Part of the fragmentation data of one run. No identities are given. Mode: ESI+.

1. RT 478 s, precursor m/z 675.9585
103.043 : 30
117.095 : 67
131.076 : 21
157.124 : 23
175.137 : 51
186.127 : 24
233.179 : 33
313.203 : 27
347.172 : 20
389.257 : 20
405.208 : 35
463.252 : 29
563.384 : 22
579.332 : 24
649.436 : 29
649.932 : 21
672.454 : 100
672.956 : 59

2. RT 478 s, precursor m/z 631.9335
87.049 : 22
103.045 : 32
108.091 : 28
117.096 : 100
157.127 : 50
175.137 : 73
233.178 : 23
313.203 : 34
375.200 : 34
433.244 : 30
491.287 : 34
549.329 : 28
598.390 : 22
605.412 : 29
605.906 : 18
606.412 : 17
607.370 : 38
630.381 : 27

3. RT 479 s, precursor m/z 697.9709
103.045 : 7
117.097 : 19
131.077 : 10
157.108 : 6
175.139 : 11
186.130 : 10
367.198 : 7
389.256 : 5
391.199 : 7
447.296 : 5
623.358 : 5
664.414 : 6
671.453 : 8
681.403 : 6
693.961 : 14
694.465 : 100
694.965 : 43
695.473 : 12

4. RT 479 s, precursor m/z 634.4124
99.086 : 2
103.045 : 2
108.091 : 1
117.096 : 3
157.111 : 1
157.125 : 2
175.136 : 2
233.178 : 1
331.213 : 1
375.203 : 1
389.257 : 1
433.246 : 2
491.286 : 2
549.326 : 2
605.405 : 1
605.910 : 1
607.365 : 1
634.411 : 100

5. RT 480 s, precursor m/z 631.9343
99.086 : 37
103.044 : 49
117.096 : 100
157.127 : 35
175.137 : 71
186.128 : 28
233.181 : 27
331.208 : 27
375.200 : 33
389.255 : 44
433.244 : 50
447.296 : 31
491.286 : 69
549.323 : 30
550.329 : 29
605.408 : 59
605.919 : 52
607.363 : 30

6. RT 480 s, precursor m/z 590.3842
103.083 : 1
117.096 : 4
131.075 : 8
175.136 : 3
189.119 : 1
313.203 : 1
331.209 : 1
389.256 : 2
403.236 : 2
447.296 : 2
505.331 : 1
519.312 : 1
554.374 : 36
554.878 : 26
555.376 : 12
555.872 : 3
588.351 : 1
590.385 : 100

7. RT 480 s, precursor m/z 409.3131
95.090 : 5
109.105 : 5
123.120 : 7
133.106 : 11
135.121 : 7
147.123 : 6
149.101 : 7
151.080 : 100
152.083 : 14
165.096 : 9
175.154 : 5
189.128 : 5
191.111 : 32
192.114 : 9
203.185 : 7
205.129 : 8
217.205 : 5
409.312 : 6

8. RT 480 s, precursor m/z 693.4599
103.045 : 3
115.080 : 2
117.095 : 7
131.074 : 7
157.117 : 3
175.137 : 5
177.118 : 2
186.130 : 4
233.176 : 3
255.159 : 4
435.257 : 3
551.354 : 3
609.373 : 3
656.424 : 14
656.929 : 9
690.434 : 18
691.454 : 14
693.461 : 100

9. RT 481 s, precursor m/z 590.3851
87.049 : 2
103.081 : 2
117.094 : 3
131.075 : 8
175.137 : 4
343.168 : 2
389.254 : 2
447.290 : 2
461.273 : 2
519.314 : 2
532.689 : 2
554.371 : 33
554.874 : 23
555.376 : 9
555.882 : 3
563.365 : 3
587.412 : 2
590.384 : 100

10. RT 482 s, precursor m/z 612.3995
99.083 : 1
109.106 : 2
117.095 : 5
175.138 : 4
184.077 : 2
233.180 : 1
279.236 : 3
313.204 : 2
331.178 : 2
389.223 : 2
447.258 : 1
505.302 : 2
563.345 : 1
576.388 : 1
576.898 : 1
583.396 : 3
583.901 : 2
612.398 : 100

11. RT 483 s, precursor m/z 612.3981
108.091 : 1
115.081 : 1
117.059 : 1
117.097 : 4
175.138 : 3
233.180 : 2
255.163 : 1
279.235 : 1
331.176 : 1
331.211 : 1
389.216 : 2
447.257 : 3
447.293 : 1
505.301 : 2
583.394 : 3
583.892 : 3
584.396 : 1
612.398 : 100

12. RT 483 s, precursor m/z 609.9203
117.061 : 38
117.096 : 85
175.138 : 41
233.184 : 30
313.203 : 24
331.211 : 27
389.212 : 28
389.257 : 23
447.254 : 26
447.296 : 25
505.304 : 28
563.345 : 50
576.397 : 21
583.394 : 100
583.895 : 45
606.412 : 25
607.057 : 21
608.374 : 21

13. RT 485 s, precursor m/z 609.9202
115.081 : 23
117.058 : 40
117.096 : 77
131.077 : 25
157.133 : 26
175.137 : 57
233.177 : 41
313.204 : 28
389.214 : 48
389.256 : 27
390.220 : 24
447.259 : 59
505.296 : 43
563.348 : 58
583.398 : 100
583.899 : 65
584.400 : 25
606.417 : 33

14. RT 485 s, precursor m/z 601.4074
115.081 : 5
117.060 : 9
117.095 : 12
175.137 : 7
319.198 : 34
320.201 : 7
325.214 : 18
337.208 : 100
338.212 : 16
355.218 : 9
389.219 : 13
447.258 : 13
505.298 : 13
563.345 : 5
597.872 : 5
598.382 : 5
599.382 : 7
599.428 : 6

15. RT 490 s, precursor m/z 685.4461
87.049 : 1
99.086 : 2
103.045 : 2
117.097 : 6
157.109 : 2
175.137 : 3
186.129 : 2
233.178 : 2
361.185 : 2
389.255 : 2
419.227 : 2
447.293 : 2
477.269 : 2
505.339 : 1
535.307 : 2
593.352 : 2
651.392 : 3
685.445 : 100

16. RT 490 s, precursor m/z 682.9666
99.087 : 21
103.045 : 27
117.096 : 100
157.113 : 23
157.127 : 36
175.137 : 72
186.128 : 37
233.178 : 28
313.204 : 20
361.187 : 24
389.250 : 23
419.224 : 29
447.293 : 32
477.270 : 41
535.311 : 39
651.392 : 47
656.443 : 30
679.458 : 31

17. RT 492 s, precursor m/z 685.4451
103.045 : 3
117.096 : 5
157.111 : 2
175.137 : 4
233.181 : 2
313.205 : 2
361.187 : 2
371.241 : 1
389.256 : 2
419.229 : 2
447.295 : 2
477.272 : 3
505.335 : 1
535.308 : 2
593.352 : 2
651.392 : 2
656.445 : 1
685.445 : 100

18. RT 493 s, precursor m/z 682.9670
99.087 : 17
115.080 : 14
117.095 : 37
147.070 : 11
157.126 : 16
175.138 : 41
233.179 : 29
361.194 : 11
419.230 : 21
477.267 : 10
535.311 : 15
536.311 : 10
593.359 : 13
651.395 : 20
678.953 : 13
679.459 : 100
679.960 : 54
680.457 : 17

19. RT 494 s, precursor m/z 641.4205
87.051 : 2
99.085 : 2
117.097 : 7
157.123 : 1
175.137 : 4
233.180 : 3
313.201 : 1
331.171 : 1
389.215 : 2
389.250 : 2
429.283 : 1
505.302 : 2
563.336 : 2
612.416 : 4
612.918 : 2
621.382 : 1
622.389 : 2
641.420 : 100

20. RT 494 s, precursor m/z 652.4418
99.085 : 47
103.044 : 53
115.082 : 37
117.096 : 100
131.075 : 28
157.128 : 37
175.137 : 76
233.180 : 37
337.275 : 59
433.242 : 54
491.280 : 70
549.327 : 46
563.372 : 28
596.390 : 33
607.364 : 44
648.913 : 32
649.414 : 94
649.473 : 28

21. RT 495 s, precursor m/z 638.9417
87.050 : 30
99.086 : 33
117.062 : 51
117.096 : 97
157.125 : 40
175.138 : 100
233.179 : 44
371.240 : 28
389.213 : 36
447.257 : 31
447.299 : 33
505.298 : 56
563.331 : 37
581.725 : 33
612.417 : 88
612.918 : 53
621.379 : 34
635.735 : 32

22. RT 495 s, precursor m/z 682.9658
87.048 : 8
99.085 : 8
103.045 : 8
117.096 : 15
131.077 : 16
175.138 : 17
313.201 : 14
389.254 : 8
419.227 : 9
447.296 : 10
477.262 : 16
535.309 : 12
593.349 : 18
656.942 : 8
678.960 : 19
679.459 : 100
679.956 : 41
680.455 : 14

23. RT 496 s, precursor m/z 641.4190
99.085 : 1
117.060 : 2
117.096 : 5
175.137 : 3
233.179 : 2
313.203 : 1
331.178 : 1
389.218 : 2
389.251 : 2
447.260 : 2
448.261 : 1
505.304 : 2
563.345 : 1
612.419 : 4
612.919 : 3
613.419 : 1
621.383 : 2
641.419 : 100

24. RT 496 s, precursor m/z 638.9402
117.058 : 38
117.096 : 55
157.109 : 41
157.128 : 39
175.138 : 73
233.176 : 48
313.202 : 31
331.215 : 32
389.221 : 46
389.251 : 37
447.264 : 59
505.301 : 51
563.347 : 53
612.417 : 100
612.917 : 46
621.382 : 41
635.429 : 50
636.070 : 40

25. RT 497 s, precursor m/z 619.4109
87.050 : 8
99.086 : 10
108.093 : 11
117.095 : 17
131.074 : 12
175.141 : 9
233.178 : 7
279.231 : 7
337.238 : 18
389.252 : 7
403.236 : 7
475.990 : 7
485.363 : 7
583.398 : 36
583.894 : 25
584.404 : 9
597.055 : 7
619.404 : 100

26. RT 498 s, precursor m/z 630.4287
99.087 : 29
115.081 : 45
117.059 : 75
117.097 : 81
133.093 : 28
157.128 : 29
175.101 : 35
175.137 : 53
233.177 : 37
389.219 : 83
447.259 : 100
448.259 : 32
505.300 : 62
563.342 : 77
621.386 : 57
626.898 : 55
627.411 : 41
628.387 : 36

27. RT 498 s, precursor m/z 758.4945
117.097 : 7
157.129 : 2
158.079 : 2
175.137 : 4
186.129 : 3
233.180 : 3
313.202 : 2
389.249 : 3
391.199 : 3
447.300 : 2
449.242 : 2
505.337 : 2
507.278 : 3
565.329 : 2
623.362 : 2
681.403 : 2
739.448 : 3
758.494 : 100

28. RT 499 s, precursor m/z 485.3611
483.380 : 13
485.362 : 100

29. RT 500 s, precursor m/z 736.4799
103.044 : 2
117.096 : 5
157.110 : 3
157.125 : 2
175.137 : 5
186.129 : 3
233.179 : 2
313.202 : 2
389.250 : 2
405.212 : 2
447.294 : 3
463.250 : 2
521.292 : 2
579.340 : 2
637.379 : 2
695.416 : 4
696.421 : 2
736.479 : 100

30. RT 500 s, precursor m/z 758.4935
99.086 : 3
115.081 : 2
117.095 : 7
157.109 : 2
157.128 : 2
175.138 : 7
186.129 : 2
233.180 : 4
313.203 : 2
371.239 : 2
389.250 : 3
447.295 : 2
563.375 : 2
565.320 : 2
623.362 : 2
681.408 : 3
739.443 : 3
758.492 : 100

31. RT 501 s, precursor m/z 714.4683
99.085 : 2
103.044 : 2
117.095 : 5
157.108 : 2
175.137 : 4
186.127 : 2
233.178 : 2
313.203 : 2
361.184 : 2
389.254 : 3
419.228 : 1
447.293 : 2
477.269 : 3
535.314 : 2
593.352 : 2
651.392 : 2
709.436 : 2
714.466 : 100

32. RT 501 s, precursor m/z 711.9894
103.044 : 29
115.080 : 24
117.096 : 100
157.109 : 29
157.126 : 27
175.137 : 78
186.128 : 24
233.180 : 28
419.229 : 27
447.294 : 30
477.265 : 34
505.335 : 23
535.310 : 24
593.351 : 42
651.394 : 38
685.464 : 21
708.484 : 21
709.435 : 35

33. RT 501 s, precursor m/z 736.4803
99.086 : 2
103.045 : 2
117.096 : 7
157.109 : 2
175.137 : 4
186.129 : 3
215.155 : 2
233.178 : 2
331.213 : 1
389.254 : 3
405.210 : 3
447.294 : 4
463.258 : 2
521.300 : 3
579.328 : 2
637.376 : 3
695.416 : 3
736.479 : 100

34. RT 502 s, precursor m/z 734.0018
99.086 : 29
103.044 : 25
115.079 : 34
117.095 : 91
175.137 : 68
186.126 : 35
233.179 : 32
331.215 : 22
405.210 : 30
447.291 : 36
463.250 : 27
505.333 : 26
521.296 : 22
579.333 : 29
637.379 : 32
695.431 : 28
730.495 : 100
730.992 : 38

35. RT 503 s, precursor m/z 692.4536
117.096 : 4
157.108 : 2
157.127 : 1
161.084 : 1
175.136 : 3
186.130 : 2
233.177 : 2
375.201 : 2
389.254 : 3
433.241 : 2
447.296 : 3
491.286 : 2
549.326 : 2
607.367 : 2
663.451 : 1
663.951 : 1
665.401 : 2
692.452 : 100

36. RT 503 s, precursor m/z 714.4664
103.043 : 2
115.080 : 2
117.096 : 5
157.109 : 2
157.126 : 2
175.137 : 4
186.129 : 2
233.177 : 3
361.186 : 2
389.251 : 3
419.227 : 3
447.295 : 3
477.266 : 2
535.308 : 2
593.348 : 3
651.387 : 2
709.434 : 3
714.465 : 100

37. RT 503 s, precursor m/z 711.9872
103.044 : 49
117.095 : 100
157.108 : 34
157.126 : 28
175.137 : 79
186.130 : 26
313.201 : 29
361.189 : 25
389.252 : 46
419.229 : 42
477.270 : 29
535.312 : 25
593.353 : 31
651.389 : 45
708.476 : 56
708.790 : 34
709.125 : 40
709.445 : 43

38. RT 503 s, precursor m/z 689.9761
103.044 : 38
115.080 : 36
117.096 : 100
157.108 : 33
175.137 : 93
186.130 : 40
233.178 : 41
313.200 : 36
375.203 : 31
389.255 : 51
433.237 : 52
447.295 : 40
491.287 : 43
549.325 : 54
607.368 : 50
663.448 : 29
663.949 : 28
665.405 : 54

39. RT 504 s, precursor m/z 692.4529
99.086 : 2
103.044 : 2
117.095 : 4
175.136 : 3
186.129 : 2
233.179 : 2
313.202 : 2
331.214 : 2
375.202 : 3
389.252 : 3
433.243 : 2
447.294 : 2
491.283 : 2
549.326 : 2
607.367 : 2
663.448 : 2
665.403 : 2
692.453 : 100

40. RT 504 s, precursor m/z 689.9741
99.086 : 21
103.044 : 41
117.096 : 100
157.109 : 33
157.126 : 40
175.138 : 74
186.128 : 20
233.177 : 46
375.206 : 49
389.255 : 50
433.245 : 46
447.296 : 46
491.285 : 41
549.323 : 38
607.367 : 27
663.951 : 24
665.415 : 41
686.465 : 32

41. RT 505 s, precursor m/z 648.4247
117.096 : 5
131.075 : 9
175.135 : 6
389.255 : 4
403.233 : 5
586.396 : 4
586.723 : 7
612.416 : 32
612.914 : 23
613.426 : 8
613.927 : 4
645.419 : 15
645.469 : 12
645.748 : 13
646.084 : 8
646.438 : 5
646.475 : 8
648.426 : 100

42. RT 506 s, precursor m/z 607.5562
109.106 : 10
117.095 : 13
123.121 : 9
135.122 : 13
149.138 : 11
161.135 : 9
163.152 : 15
175.139 : 12
179.183 : 10
189.167 : 13
205.198 : 13
215.184 : 10
243.214 : 12
257.228 : 12
285.261 : 15
369.354 : 100
370.358 : 34
505.337 : 11

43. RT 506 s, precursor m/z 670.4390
99.086 : 2
117.096 : 5
175.138 : 5
186.126 : 2
233.180 : 3
255.160 : 2
331.211 : 2
389.220 : 2
389.250 : 3
447.260 : 4
447.291 : 3
505.304 : 3
563.351 : 2
564.349 : 2
621.377 : 2
641.433 : 4
641.944 : 2
670.440 : 100

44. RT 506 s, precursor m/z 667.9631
108.092 : 27
115.082 : 28
117.059 : 36
117.097 : 100
157.107 : 30
175.138 : 57
233.178 : 44
389.217 : 36
389.249 : 37
447.257 : 42
505.299 : 28
563.347 : 31
621.378 : 42
641.434 : 44
641.946 : 32
664.760 : 36
665.096 : 47
665.437 : 43

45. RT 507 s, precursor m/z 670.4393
117.060 : 2
117.096 : 7
157.108 : 2
175.136 : 3
186.127 : 2
233.179 : 2
331.210 : 1
389.218 : 3
389.251 : 3
447.258 : 3
447.292 : 2
505.300 : 3
563.343 : 2
621.386 : 2
641.438 : 4
641.934 : 3
642.437 : 2
670.439 : 100

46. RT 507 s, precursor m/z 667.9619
115.080 : 32
117.058 : 34
117.097 : 100
157.127 : 32
175.137 : 83
233.177 : 49
389.251 : 40
447.265 : 36
447.286 : 34
505.303 : 39
563.341 : 39
621.387 : 47
641.435 : 39
641.937 : 40
664.764 : 63
665.098 : 93
665.434 : 71
665.767 : 49

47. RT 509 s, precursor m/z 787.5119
99.085 : 2
117.096 : 7
157.108 : 3
157.126 : 4
175.138 : 7
186.128 : 4
233.177 : 4
331.215 : 2
389.252 : 3
391.197 : 3
447.294 : 3
449.237 : 2
507.277 : 2
565.316 : 2
623.358 : 2
681.397 : 2
739.444 : 3
787.512 : 100

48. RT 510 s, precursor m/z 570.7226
89.064 : 27
117.096 : 55
133.089 : 29
175.138 : 71
233.178 : 32
313.200 : 51
331.210 : 53
371.236 : 30
389.252 : 100
393.210 : 46
447.293 : 67
451.251 : 30
498.312 : 28
505.335 : 38
509.298 : 34
556.358 : 29
563.379 : 31
567.337 : 58

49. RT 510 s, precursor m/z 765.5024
87.049 : 2
99.086 : 2
103.044 : 3
115.080 : 2
117.096 : 7
157.108 : 3
175.138 : 5
186.127 : 2
233.178 : 2
389.251 : 4
405.214 : 2
447.294 : 3
505.338 : 2
579.340 : 3
637.376 : 3
695.421 : 4
753.464 : 3
765.500 : 100

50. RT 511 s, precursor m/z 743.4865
99.085 : 2
103.044 : 2
115.080 : 2
117.096 : 7
157.107 : 2
157.125 : 2
175.137 : 5
233.179 : 3
389.254 : 4
419.222 : 2
447.295 : 3
477.269 : 3
505.339 : 2
535.307 : 2
593.349 : 2
651.392 : 3
709.435 : 2
743.487 : 100

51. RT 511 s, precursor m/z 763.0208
99.086 : 53
103.044 : 32
115.079 : 26
117.096 : 100
157.108 : 35
157.126 : 44
175.136 : 82
186.129 : 47
233.179 : 40
389.254 : 53
405.210 : 26
447.293 : 45
463.250 : 34
579.338 : 29
637.379 : 28
695.418 : 47
753.462 : 48
759.513 : 55

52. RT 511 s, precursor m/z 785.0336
99.084 : 17
117.096 : 66
157.110 : 19
157.127 : 32
175.136 : 47
186.130 : 19
233.178 : 38
331.210 : 15
333.161 : 15
447.293 : 20
449.241 : 15
623.364 : 13
681.406 : 16
739.446 : 15
781.028 : 38
781.526 : 100
782.025 : 33
782.526 : 20

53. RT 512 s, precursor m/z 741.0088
115.080 : 27
117.096 : 100
157.109 : 29
157.127 : 54
172.097 : 28
175.137 : 92
186.128 : 39
233.180 : 49
361.187 : 33
389.254 : 50
419.225 : 39
447.295 : 39
477.269 : 34
535.310 : 38
593.352 : 27
651.396 : 31
709.434 : 39
737.487 : 34

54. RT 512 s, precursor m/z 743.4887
103.044 : 2
117.096 : 7
157.109 : 3
157.127 : 2
175.138 : 4
186.130 : 3
233.180 : 3
361.183 : 2
389.255 : 3
419.227 : 3
447.294 : 3
477.266 : 3
505.335 : 2
535.311 : 3
593.353 : 3
651.395 : 3
709.435 : 3
743.488 : 100

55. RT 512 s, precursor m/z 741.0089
99.086 : 38
103.045 : 46
115.081 : 35
117.096 : 100
157.109 : 28
157.127 : 45
172.093 : 24
175.137 : 86
186.129 : 44
233.178 : 48
389.253 : 52
419.227 : 32
447.294 : 38
477.269 : 36
535.313 : 31
593.348 : 46
651.391 : 34
709.440 : 36

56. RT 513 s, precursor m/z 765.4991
99.087 : 3
103.044 : 3
117.096 : 7
157.110 : 3
157.125 : 3
175.137 : 6
186.128 : 3
331.214 : 3
389.254 : 5
405.208 : 3
447.295 : 4
463.251 : 3
505.338 : 3
579.340 : 3
637.377 : 3
695.417 : 3
753.456 : 3
765.500 : 100

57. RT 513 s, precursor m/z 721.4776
103.045 : 2
117.096 : 5
157.107 : 2
157.126 : 2
175.137 : 5
186.130 : 2
233.178 : 3
313.197 : 2
375.202 : 2
389.255 : 4
433.242 : 3
447.292 : 3
491.281 : 3
505.336 : 2
549.329 : 3
607.367 : 3
665.411 : 3
721.474 : 100

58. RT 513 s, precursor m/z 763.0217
99.086 : 29
103.045 : 24
117.096 : 70
157.108 : 26
157.126 : 26
175.138 : 66
186.129 : 35
233.180 : 32
389.252 : 24
447.300 : 32
505.335 : 24
579.333 : 28
637.379 : 21
695.420 : 35
753.463 : 27
759.016 : 29
759.516 : 100
760.011 : 45

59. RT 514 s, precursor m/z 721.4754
103.044 : 3
117.096 : 6
157.108 : 2
157.126 : 1
175.137 : 5
186.129 : 3
233.179 : 2
313.204 : 2
375.200 : 3
389.253 : 3
433.243 : 2
447.296 : 2
491.284 : 2
505.337 : 2
549.326 : 3
607.369 : 3
665.410 : 2
721.475 : 100

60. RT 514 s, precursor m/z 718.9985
103.044 : 25
115.079 : 31
117.096 : 100
157.126 : 42
175.136 : 75
186.126 : 34
233.179 : 45
331.210 : 31
375.201 : 34
389.255 : 45
433.242 : 39
447.292 : 26
491.287 : 33
505.337 : 39
549.328 : 36
607.365 : 37
665.406 : 45
692.475 : 31

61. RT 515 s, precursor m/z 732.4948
87.051 : 19
103.042 : 27
115.079 : 17
117.096 : 59
157.126 : 30
175.138 : 70
233.179 : 25
306.280 : 50
419.227 : 20
535.312 : 20
593.352 : 28
695.464 : 19
728.805 : 57
728.966 : 53
729.144 : 29
729.469 : 100
729.969 : 37
730.484 : 39

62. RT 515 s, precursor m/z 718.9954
99.086 : 37
103.044 : 41
117.096 : 100
157.109 : 38
157.126 : 37
175.137 : 80
233.176 : 48
313.201 : 25
375.200 : 27
389.253 : 57
433.244 : 37
447.290 : 50
491.285 : 42
505.337 : 30
549.331 : 35
607.368 : 33
665.409 : 45
715.482 : 30

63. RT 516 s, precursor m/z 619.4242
87.050 : 81
99.085 : 37
117.095 : 100
133.091 : 75
157.127 : 37
175.137 : 70
177.117 : 43
233.183 : 44
313.204 : 48
389.251 : 77
429.285 : 35
447.294 : 60
455.272 : 36
455.773 : 35
481.266 : 34
505.333 : 61
539.298 : 34
540.004 : 43

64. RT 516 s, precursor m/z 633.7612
87.048 : 19
99.086 : 23
117.095 : 74
133.091 : 22
157.127 : 25
175.138 : 65
177.116 : 24
313.204 : 31
331.214 : 42
371.246 : 30
389.254 : 82
447.295 : 100
448.289 : 21
505.338 : 69
506.340 : 24
525.290 : 19
563.381 : 57
621.417 : 44

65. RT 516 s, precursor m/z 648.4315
81.036 : 5
115.081 : 6
117.096 : 13
131.075 : 8
175.138 : 8
337.240 : 13
389.254 : 6
403.235 : 7
447.292 : 7
461.277 : 6
612.415 : 36
612.916 : 25
613.418 : 14
621.417 : 5
645.409 : 6
645.470 : 10
646.471 : 6
648.428 : 100

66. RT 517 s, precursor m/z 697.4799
89.066 : 24
99.085 : 32
115.078 : 29
117.060 : 31
117.096 : 100
133.090 : 31
157.127 : 36
175.138 : 60
233.179 : 35
313.204 : 35
389.214 : 26
389.252 : 40
447.265 : 36
447.289 : 36
505.300 : 30
621.384 : 34
670.456 : 36
679.430 : 38

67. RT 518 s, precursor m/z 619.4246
87.049 : 44
89.066 : 40
99.088 : 31
115.079 : 28
117.095 : 100
133.092 : 24
157.126 : 39
175.137 : 74
233.180 : 32
313.200 : 25
389.252 : 50
447.293 : 83
481.264 : 34
505.331 : 45
539.312 : 30
561.375 : 28
563.375 : 36
597.347 : 31

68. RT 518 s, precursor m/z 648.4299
117.096 : 11
175.136 : 9
233.177 : 5
389.253 : 7
403.231 : 4
447.295 : 8
461.279 : 4
505.332 : 7
612.417 : 29
612.919 : 29
613.420 : 12
644.745 : 7
645.081 : 19
645.411 : 16
645.470 : 8
645.745 : 6
646.416 : 5
648.425 : 100

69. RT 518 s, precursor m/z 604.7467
115.080 : 34
117.096 : 84
133.092 : 35
157.109 : 35
157.125 : 29
175.137 : 56
177.117 : 27
313.201 : 37
331.211 : 26
371.244 : 29
389.251 : 72
447.296 : 100
491.302 : 26
495.282 : 26
505.335 : 53
549.349 : 35
553.321 : 40
563.378 : 32

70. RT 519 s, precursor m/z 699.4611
99.085 : 2
117.059 : 2
117.097 : 5
157.124 : 2
175.138 : 4
233.180 : 2
389.220 : 2
389.252 : 4
447.260 : 3
447.292 : 3
505.302 : 3
505.331 : 2
563.347 : 2
621.382 : 3
670.456 : 3
670.961 : 2
679.428 : 3
699.461 : 100

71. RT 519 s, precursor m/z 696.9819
99.086 : 37
108.092 : 32
115.080 : 32
117.060 : 37
117.096 : 93
157.107 : 27
175.138 : 100
186.129 : 31
233.179 : 40
389.221 : 38
389.250 : 47
447.289 : 67
505.309 : 33
505.331 : 33
563.343 : 46
621.394 : 32
670.459 : 29
679.428 : 33

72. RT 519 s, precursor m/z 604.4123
87.049 : 36
117.096 : 100
133.091 : 54
144.083 : 42
175.137 : 73
233.177 : 33
313.206 : 33
331.212 : 50
389.257 : 94
437.240 : 47
447.295 : 70
462.283 : 45
495.279 : 55
505.334 : 62
553.320 : 68
563.381 : 40
578.367 : 39
601.395 : 34

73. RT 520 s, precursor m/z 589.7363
89.066 : 33
117.096 : 80
175.137 : 80
233.177 : 42
313.201 : 67
331.212 : 43
371.244 : 52
389.254 : 72
393.210 : 50
447.293 : 100
498.315 : 45
505.337 : 46
509.292 : 33
527.337 : 32
563.374 : 57
567.332 : 49
586.710 : 40
587.555 : 32

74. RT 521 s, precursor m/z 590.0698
87.051 : 30
89.065 : 39
117.096 : 59
133.090 : 38
157.109 : 34
175.136 : 34
177.119 : 36
233.181 : 38
313.203 : 50
331.209 : 36
389.252 : 100
390.252 : 31
393.212 : 58
447.294 : 59
451.252 : 33
505.338 : 81
567.339 : 68
587.548 : 30

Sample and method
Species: Mus musculus
MS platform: impact
Treatment: uninfected control
Material: feces
Infection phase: post
Time: day 28 post-infection
Method: LC-MS C18 positive ESI, maXis Impact
Health: healthy
Extract: 50% methanol
Latitude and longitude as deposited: 32.84 N, 117.26 W
MassIVE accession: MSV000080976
